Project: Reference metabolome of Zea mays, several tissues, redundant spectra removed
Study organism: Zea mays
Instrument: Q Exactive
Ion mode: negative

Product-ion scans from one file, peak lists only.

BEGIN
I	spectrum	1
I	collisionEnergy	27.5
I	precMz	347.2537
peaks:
59.9193 69
116.9279 84
145.9301 90
191.9180 100
END

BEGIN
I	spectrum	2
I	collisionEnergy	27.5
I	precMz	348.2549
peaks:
88.0405 100
348.2548 35
END

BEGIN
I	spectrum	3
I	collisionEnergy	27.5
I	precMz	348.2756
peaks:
59.0139 100
END

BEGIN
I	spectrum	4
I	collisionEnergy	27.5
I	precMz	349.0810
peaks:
78.9590 35
96.9600 100
96.9694 60
END

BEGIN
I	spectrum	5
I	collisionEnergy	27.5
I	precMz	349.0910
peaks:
78.9591 40
96.9602 100
96.9696 66
END

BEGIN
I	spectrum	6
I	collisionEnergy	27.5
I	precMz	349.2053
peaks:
253.2173 100
END

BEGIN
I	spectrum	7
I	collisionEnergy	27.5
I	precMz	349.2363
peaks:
59.0139 17
267.2332 100
268.2361 4
349.2364 21
END

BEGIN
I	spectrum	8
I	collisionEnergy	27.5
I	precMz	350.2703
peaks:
88.0403 100
350.2704 35
END

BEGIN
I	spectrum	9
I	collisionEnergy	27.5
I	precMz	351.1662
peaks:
59.0138 100
END

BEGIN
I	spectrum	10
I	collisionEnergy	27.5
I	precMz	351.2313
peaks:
57.9659 50
59.0138 100
116.9287 67
150.8191 59
168.7915 62
255.2346 85
260.2343 65
END

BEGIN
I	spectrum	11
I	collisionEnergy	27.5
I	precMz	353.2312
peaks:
223.2069 5
225.2225 65
271.2280 100
353.2300 6
END

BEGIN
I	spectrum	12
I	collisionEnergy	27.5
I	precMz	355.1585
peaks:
88.0404 4
99.9258 50
100.9334 6
115.9208 26
116.9286 100
355.1588 62
END

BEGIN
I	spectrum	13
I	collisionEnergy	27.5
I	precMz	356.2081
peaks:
61.9883 100
END

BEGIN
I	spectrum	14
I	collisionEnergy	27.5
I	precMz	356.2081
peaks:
61.9883 100
END

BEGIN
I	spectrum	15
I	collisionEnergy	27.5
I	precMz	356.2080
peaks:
61.9883 100
END

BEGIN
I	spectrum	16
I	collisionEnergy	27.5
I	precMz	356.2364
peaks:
59.0138 6
61.9884 100
END

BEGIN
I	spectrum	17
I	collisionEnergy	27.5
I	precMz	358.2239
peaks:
61.9884 100
END

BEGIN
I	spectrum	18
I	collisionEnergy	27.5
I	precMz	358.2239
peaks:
61.9883 100
END

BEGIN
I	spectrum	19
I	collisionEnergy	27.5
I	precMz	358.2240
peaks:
61.9884 100
END

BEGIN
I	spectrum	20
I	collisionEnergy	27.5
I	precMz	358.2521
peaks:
59.0137 83
61.9882 100
99.9623 22
116.9293 21
153.9292 20
230.0350 20
276.2179 24
END

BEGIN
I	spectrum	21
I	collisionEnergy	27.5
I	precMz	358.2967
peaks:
59.0139 100
END

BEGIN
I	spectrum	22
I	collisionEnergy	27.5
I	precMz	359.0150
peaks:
59.0139 100
114.9885 6
156.9084 5
156.9994 13
159.0145 4
174.9925 21
198.9192 5
201.0258 22
216.9252 9
217.0031 62
299.0118 3
359.0144 4
END

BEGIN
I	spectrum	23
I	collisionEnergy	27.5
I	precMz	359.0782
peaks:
61.9884 100
END

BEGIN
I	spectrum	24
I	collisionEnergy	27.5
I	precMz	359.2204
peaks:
59.0139 24
277.2174 100
359.2206 21
END

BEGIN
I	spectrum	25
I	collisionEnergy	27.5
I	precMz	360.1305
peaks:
61.9884 100
END

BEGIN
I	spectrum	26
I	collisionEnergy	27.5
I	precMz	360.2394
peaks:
61.9883 100
END

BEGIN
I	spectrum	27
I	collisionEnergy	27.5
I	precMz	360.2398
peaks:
61.9883 100
END

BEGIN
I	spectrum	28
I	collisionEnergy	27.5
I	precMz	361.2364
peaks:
59.0139 20
279.2329 100
361.2362 22
END

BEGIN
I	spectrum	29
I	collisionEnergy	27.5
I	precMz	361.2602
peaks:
59.0139 100
END

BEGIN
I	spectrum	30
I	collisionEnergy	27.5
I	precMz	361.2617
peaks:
59.0139 100
END
